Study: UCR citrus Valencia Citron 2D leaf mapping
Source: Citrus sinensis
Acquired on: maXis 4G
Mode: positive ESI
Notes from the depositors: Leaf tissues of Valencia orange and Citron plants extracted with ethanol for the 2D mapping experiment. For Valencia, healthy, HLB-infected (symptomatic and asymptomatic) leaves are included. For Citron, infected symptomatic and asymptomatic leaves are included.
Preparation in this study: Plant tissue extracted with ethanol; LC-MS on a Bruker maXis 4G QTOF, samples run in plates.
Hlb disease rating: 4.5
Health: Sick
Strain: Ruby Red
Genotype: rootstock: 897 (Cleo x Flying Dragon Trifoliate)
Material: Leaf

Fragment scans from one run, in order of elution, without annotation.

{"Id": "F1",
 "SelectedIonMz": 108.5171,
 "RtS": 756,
 "peakList": [[97.948, 352], [98.015, 463], [98.949, 315], [106.015, 1000]]}

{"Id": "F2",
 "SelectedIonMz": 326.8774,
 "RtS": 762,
 "peakList": [[90.978, 143], [115.967, 143], [158.962, 311], [184.893, 190], [233.902, 132], [241.045, 135], [251.916, 300], [256.887, 165], [261.895, 1000], [262.900, 143], [271.090, 146], [279.909, 381], [281.904, 150], [302.917, 132]]}

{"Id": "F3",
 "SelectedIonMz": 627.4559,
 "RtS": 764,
 "peakList": [[140.065, 39], [190.903, 54], [197.997, 26], [227.946, 28], [315.189, 141], [339.934, 31], [371.218, 130], [462.686, 39], [495.113, 28], [497.681, 27], [499.041, 28], [584.603, 34], [624.150, 31], [627.460, 1000]]}

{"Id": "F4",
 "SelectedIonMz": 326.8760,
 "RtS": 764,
 "peakList": [[90.974, 866], [119.045, 308], [158.965, 740], [233.894, 481], [238.880, 394], [241.050, 336], [243.882, 384], [251.906, 298], [259.076, 317], [261.899, 481], [263.888, 288], [264.897, 317], [271.096, 356], [279.905, 1000]]}

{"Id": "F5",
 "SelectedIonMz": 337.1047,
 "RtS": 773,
 "peakList": [[80.946, 126], [82.945, 84], [107.967, 111], [133.976, 111], [163.903, 103], [190.902, 99], [224.112, 88], [252.163, 80], [253.060, 80], [266.152, 76], [268.995, 76], [335.012, 76], [335.208, 164], [337.102, 1000]]}

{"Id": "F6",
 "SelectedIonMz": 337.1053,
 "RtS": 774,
 "peakList": [[140.895, 103], [184.889, 107], [188.900, 85], [206.845, 125], [208.871, 85], [237.992, 94], [256.131, 85], [272.871, 80], [288.877, 71], [292.297, 125], [294.943, 103], [298.806, 143], [313.882, 98], [337.102, 1000]]}

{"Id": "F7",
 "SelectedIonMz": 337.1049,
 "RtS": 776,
 "peakList": [[155.006, 76], [160.035, 68], [160.113, 103], [176.985, 68], [190.902, 80], [231.191, 95], [242.128, 68], [257.863, 80], [271.109, 68], [272.112, 72], [288.871, 76], [302.804, 87], [335.218, 103], [337.109, 1000]]}

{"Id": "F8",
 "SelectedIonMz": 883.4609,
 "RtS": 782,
 "peakList": [[216.909, 24], [270.971, 31], [270.989, 33], [289.016, 36], [294.891, 25], [329.029, 110], [352.841, 26], [357.252, 24], [394.989, 26], [553.175, 25], [605.239, 226], [606.241, 71], [607.237, 37], [883.458, 1000]]}

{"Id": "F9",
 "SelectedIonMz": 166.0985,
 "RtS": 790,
 "peakList": [[83.059, 51], [95.060, 102], [98.918, 62], [109.073, 72], [121.971, 62], [124.086, 174], [125.079, 212], [126.067, 75], [137.080, 48], [144.989, 64], [166.095, 1000]]}

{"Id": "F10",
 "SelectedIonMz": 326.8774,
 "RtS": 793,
 "peakList": [[90.977, 1000], [107.964, 200], [123.096, 222], [146.913, 230], [158.966, 763], [194.917, 207], [213.056, 274], [233.896, 333], [239.075, 415], [245.881, 385], [261.897, 911], [263.890, 215], [279.908, 378], [284.818, 333]]}

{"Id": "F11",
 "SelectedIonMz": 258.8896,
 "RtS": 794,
 "peakList": [[90.976, 1000], [201.055, 123], [205.055, 123], [212.879, 123], [213.057, 204], [215.043, 123], [217.883, 154], [218.093, 154], [218.987, 142], [229.053, 691], [229.149, 136], [231.057, 136], [231.103, 278], [257.185, 198]]}

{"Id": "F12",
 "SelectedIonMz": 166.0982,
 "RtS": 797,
 "peakList": [[83.056, 83], [84.078, 43], [84.960, 80], [121.970, 62], [124.067, 105], [124.089, 257], [124.964, 76], [125.079, 145], [150.088, 54], [166.099, 1000]]}

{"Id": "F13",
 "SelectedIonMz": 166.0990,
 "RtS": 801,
 "peakList": [[82.944, 94], [84.061, 85], [97.072, 81], [107.058, 72], [108.006, 72], [123.095, 65], [124.086, 303], [125.085, 208], [137.072, 85], [138.103, 68], [148.086, 137], [160.961, 39], [166.100, 1000]]}

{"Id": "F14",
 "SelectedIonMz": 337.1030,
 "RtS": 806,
 "peakList": [[82.941, 81], [90.975, 149], [172.897, 73], [175.951, 67], [184.887, 67], [199.890, 70], [220.043, 51], [255.119, 45], [261.265, 56], [271.136, 84], [296.285, 45], [318.218, 51], [335.074, 70], [337.103, 1000]]}

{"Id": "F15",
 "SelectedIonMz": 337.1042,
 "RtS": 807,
 "peakList": [[82.946, 174], [107.963, 170], [124.076, 85], [147.077, 81], [190.894, 136], [191.897, 85], [210.116, 132], [254.962, 94], [268.066, 94], [309.183, 89], [330.402, 102], [335.038, 85], [335.200, 98], [337.107, 1000]]}

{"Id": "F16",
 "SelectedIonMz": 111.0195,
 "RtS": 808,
 "peakList": [[78.999, 104], [86.061, 56], [88.007, 116], [92.015, 68], [96.896, 70], [97.009, 1000], [98.008, 253], [99.946, 82], [100.012, 225], [105.974, 42], [106.015, 797], [107.012, 100], [109.018, 155]]}

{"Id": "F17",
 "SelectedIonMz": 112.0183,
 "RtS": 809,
 "peakList": [[79.000, 127], [88.004, 774], [89.000, 134], [91.009, 131], [97.009, 859], [97.083, 88], [98.006, 127], [100.013, 230], [101.012, 102], [106.013, 1000], [107.013, 141], [108.990, 81], [109.017, 336], [110.016, 141]]}

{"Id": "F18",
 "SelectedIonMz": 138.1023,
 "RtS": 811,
 "peakList": [[80.952, 53], [115.961, 35], [116.971, 27], [117.929, 27], [138.100, 1000]]}

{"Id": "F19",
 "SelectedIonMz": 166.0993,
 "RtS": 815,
 "peakList": [[80.944, 144], [112.088, 113], [121.080, 67], [123.070, 120], [124.085, 127], [125.078, 208], [148.088, 63], [150.072, 134], [151.069, 85], [162.005, 109], [166.099, 1000]]}

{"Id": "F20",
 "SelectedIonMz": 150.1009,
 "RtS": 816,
 "peakList": [[80.949, 675], [82.069, 152], [82.945, 142], [84.046, 77], [93.071, 74], [110.057, 53], [111.088, 59], [133.074, 142], [133.931, 87], [134.086, 77], [150.102, 1000]]}

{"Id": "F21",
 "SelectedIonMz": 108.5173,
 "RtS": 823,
 "peakList": [[82.063, 1000]]}

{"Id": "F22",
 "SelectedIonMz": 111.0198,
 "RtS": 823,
 "peakList": [[79.000, 282], [88.003, 392], [96.065, 77], [97.008, 823], [100.014, 191], [100.947, 91], [101.008, 163], [106.014, 1000], [109.016, 139]]}

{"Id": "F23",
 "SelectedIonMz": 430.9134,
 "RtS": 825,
 "peakList": [[90.975, 322], [96.931, 58], [158.963, 222], [184.883, 104], [200.928, 56], [218.918, 48], [226.949, 1000], [241.056, 50], [261.077, 73], [320.864, 85], [367.259, 52], [428.231, 79], [428.694, 54], [429.283, 114]]}

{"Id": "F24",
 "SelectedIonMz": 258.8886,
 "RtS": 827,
 "peakList": [[90.975, 1000], [115.055, 87], [160.115, 65], [172.080, 99], [173.065, 65], [175.098, 175], [189.053, 103], [190.971, 95], [205.046, 110], [217.047, 91], [229.044, 65], [235.891, 72], [243.059, 167]]}

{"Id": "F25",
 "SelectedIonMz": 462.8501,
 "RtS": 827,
 "peakList": [[90.977, 412], [98.919, 131], [106.066, 122], [158.961, 237], [159.971, 122], [160.967, 110], [198.026, 114], [211.017, 127], [226.907, 135], [226.949, 1000], [228.963, 143], [266.976, 106], [327.043, 122], [416.779, 110]]}

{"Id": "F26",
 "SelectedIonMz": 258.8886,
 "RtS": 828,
 "peakList": [[90.975, 1000], [91.979, 102], [109.962, 98], [122.980, 125], [132.986, 98], [157.060, 109], [175.035, 137], [189.042, 98], [190.967, 145], [199.072, 102], [208.974, 176], [227.071, 98], [234.055, 113], [243.067, 148]]}

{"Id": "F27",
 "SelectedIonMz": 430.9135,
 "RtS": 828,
 "peakList": [[80.947, 77], [90.975, 344], [123.936, 77], [158.962, 204], [191.105, 81], [226.952, 1000], [260.892, 108], [262.938, 68], [287.811, 81], [319.864, 77], [362.930, 192], [390.959, 164], [428.225, 192], [428.728, 93]]}

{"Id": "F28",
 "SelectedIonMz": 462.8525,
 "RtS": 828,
 "peakList": [[85.999, 140], [90.976, 468], [125.942, 108], [158.965, 280], [184.887, 80], [203.005, 73], [226.953, 1000], [227.950, 102], [260.938, 73], [294.943, 162], [297.102, 73], [325.002, 86], [394.938, 115], [460.938, 96]]}

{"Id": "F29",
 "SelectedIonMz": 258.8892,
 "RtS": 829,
 "peakList": [[90.976, 1000], [122.071, 46], [172.059, 63], [174.027, 68], [176.094, 63], [190.904, 44], [201.057, 92], [202.055, 56], [228.038, 65], [229.052, 126], [241.084, 68], [241.134, 46], [243.064, 56], [257.144, 92]]}

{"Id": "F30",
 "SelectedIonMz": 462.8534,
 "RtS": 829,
 "peakList": [[80.946, 97], [90.976, 428], [128.955, 126], [158.964, 504], [175.947, 105], [226.952, 1000], [232.903, 97], [256.965, 97], [291.978, 101], [297.864, 97], [320.964, 97], [326.875, 113], [343.930, 105], [399.137, 105]]}
